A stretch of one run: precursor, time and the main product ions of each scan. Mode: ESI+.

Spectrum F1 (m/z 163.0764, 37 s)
(77.041,83), (99.083,68), (105.033,496), (111.024,62), (117.959,70), (118.066,57), (122.024,74), (151.073,62), (153.056,64), (163.076,1000)

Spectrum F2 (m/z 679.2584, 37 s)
(259.184,34), (303.982,29), (337.105,614), (337.691,35), (338.108,129), (365.138,1000), (366.137,198), (367.144,128), (456.144,34), (598.947,28)

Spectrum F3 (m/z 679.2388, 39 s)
(163.084,30), (189.020,30), (189.068,28), (337.104,570), (338.105,112), (353.121,28), (365.137,1000), (366.140,276), (482.698,28), (558.019,56)

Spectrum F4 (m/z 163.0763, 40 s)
(105.033,489), (117.978,47), (126.043,69), (127.049,52), (136.076,58), (145.079,109), (146.090,56), (149.043,52), (152.999,45), (163.073,1000)

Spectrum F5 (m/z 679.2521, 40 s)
(181.093,20), (323.949,19), (337.103,508), (337.164,17), (338.108,94), (365.021,33), (365.136,1000), (366.136,165), (481.431,19), (551.545,20)

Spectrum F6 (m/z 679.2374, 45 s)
(164.076,27), (222.067,28), (297.971,27), (337.039,52), (337.105,594), (338.107,107), (365.135,1000), (366.139,166), (367.141,44), (551.178,28)

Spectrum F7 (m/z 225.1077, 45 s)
(105.032,190), (111.085,87), (112.966,93), (127.976,90), (128.982,109), (134.058,103), (142.979,93), (144.080,97), (177.052,103), (225.111,1000)

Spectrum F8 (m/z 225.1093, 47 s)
(105.036,108), (121.099,102), (149.056,84), (153.014,93), (177.051,111), (179.116,93), (181.005,87), (207.094,170), (209.130,133), (225.110,1000)

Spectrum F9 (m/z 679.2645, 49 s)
(149.066,35), (163.079,52), (337.104,434), (338.106,119), (339.108,45), (365.136,1000), (366.134,207), (367.144,57), (490.490,24), (552.038,26)

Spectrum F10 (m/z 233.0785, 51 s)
(105.025,66), (113.024,60), (135.001,64), (189.059,53), (193.050,56), (197.013,191), (209.062,111), (215.024,128), (220.070,70), (233.078,1000)

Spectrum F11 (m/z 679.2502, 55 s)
(205.093,23), (337.104,442), (338.105,88), (351.141,19), (365.137,1000), (366.138,313), (367.039,24), (427.864,22), (442.531,19), (570.656,20)

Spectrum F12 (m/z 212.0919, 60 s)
(105.033,716), (148.039,90), (149.058,1000), (150.060,308), (151.067,137), (164.072,110), (168.979,86), (171.070,90), (194.075,108), (212.093,714)

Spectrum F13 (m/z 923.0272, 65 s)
(247.931,158), (341.934,100), (342.933,85), (565.962,202), (657.973,124), (675.976,85), (677.974,324), (789.985,658), (790.992,114), (923.017,1000)

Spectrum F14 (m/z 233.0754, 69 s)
(105.033,157), (117.090,108), (175.042,105), (188.094,154), (209.062,244), (211.061,96), (215.027,182), (216.128,120), (219.060,102), (233.079,1000)

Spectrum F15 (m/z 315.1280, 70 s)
(105.034,110), (136.925,11), (149.059,1000), (150.063,135), (171.149,16), (296.159,10), (300.185,15)

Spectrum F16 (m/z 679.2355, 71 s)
(337.105,524), (338.109,128), (365.054,37), (365.085,29), (365.135,1000), (366.142,210), (453.465,29), (459.951,30), (504.032,32), (590.084,32)

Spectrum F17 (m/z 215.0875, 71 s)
(85.028,83), (151.068,89), (156.024,126), (166.084,95), (179.824,104), (183.062,104), (190.085,89), (194.977,86), (204.055,86), (215.089,1000)

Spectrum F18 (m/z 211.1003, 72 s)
(102.974,56), (105.034,156), (113.062,82), (120.029,71), (125.984,98), (146.028,56), (149.060,1000), (150.065,111), (195.117,65), (205.952,96)

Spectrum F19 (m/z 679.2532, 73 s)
(337.106,647), (338.111,188), (339.116,29), (365.093,66), (365.136,1000), (366.138,325), (368.145,28), (465.526,27), (512.989,31), (520.991,32)

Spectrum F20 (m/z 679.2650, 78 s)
(105.032,18), (334.090,20), (337.052,20), (337.105,452), (338.108,200), (339.110,23), (365.136,1000), (366.138,239), (367.147,48), (410.068,24)

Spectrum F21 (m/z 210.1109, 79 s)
(105.033,386), (119.083,83), (126.029,105), (149.029,128), (149.058,1000), (158.207,99), (161.030,115), (163.105,102), (205.129,96), (210.111,188)

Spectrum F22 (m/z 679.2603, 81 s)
(134.033,19), (293.855,20), (335.915,22), (337.106,515), (338.103,67), (354.956,22), (365.136,1000), (366.141,223), (427.995,22), (605.260,21)

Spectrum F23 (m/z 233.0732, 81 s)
(81.073,625), (105.029,697), (106.043,607), (170.918,536), (175.016,875), (197.013,589), (200.064,661), (203.095,500), (209.064,572), (215.021,1000)

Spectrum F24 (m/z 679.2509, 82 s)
(295.086,22), (319.134,24), (337.106,478), (338.106,110), (339.111,22), (365.134,1000), (366.144,137), (367.146,34), (384.811,20), (433.480,22)

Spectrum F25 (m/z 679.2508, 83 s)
(257.105,21), (337.067,42), (337.105,582), (338.104,129), (365.054,32), (365.135,1000), (366.137,287), (367.150,43), (389.364,22), (637.483,26)

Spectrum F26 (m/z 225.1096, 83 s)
(86.098,79), (105.031,139), (126.054,83), (129.055,89), (130.095,86), (139.990,96), (148.037,93), (163.940,106), (184.985,86), (225.107,1000)

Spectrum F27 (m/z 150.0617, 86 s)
(105.034,1000), (106.038,116), (123.048,89), (150.063,822)

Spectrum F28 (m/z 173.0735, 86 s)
(79.050,255), (84.960,468), (92.965,245), (122.021,298), (126.972,276), (130.025,266), (132.079,287), (143.997,426), (149.944,266), (150.014,1000)

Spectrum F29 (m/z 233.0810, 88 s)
(105.032,132), (115.007,37), (130.999,35), (145.019,37), (197.011,42), (209.066,282), (215.034,79), (215.068,41), (218.072,44), (233.077,1000)

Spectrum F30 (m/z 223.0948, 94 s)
(86.098,24), (95.084,20), (105.030,77), (148.982,19), (179.000,33), (181.931,20), (195.018,23), (197.007,20), (205.034,23), (223.094,1000)

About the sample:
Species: Homo sapiens
Mass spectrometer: maXis
Preparation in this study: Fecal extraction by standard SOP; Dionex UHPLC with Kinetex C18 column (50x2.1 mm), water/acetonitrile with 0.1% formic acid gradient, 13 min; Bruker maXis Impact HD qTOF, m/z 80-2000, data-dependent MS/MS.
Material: feces
Title: Danone fermentation study
Tags: fecal, fermentation, fermented foods
Repository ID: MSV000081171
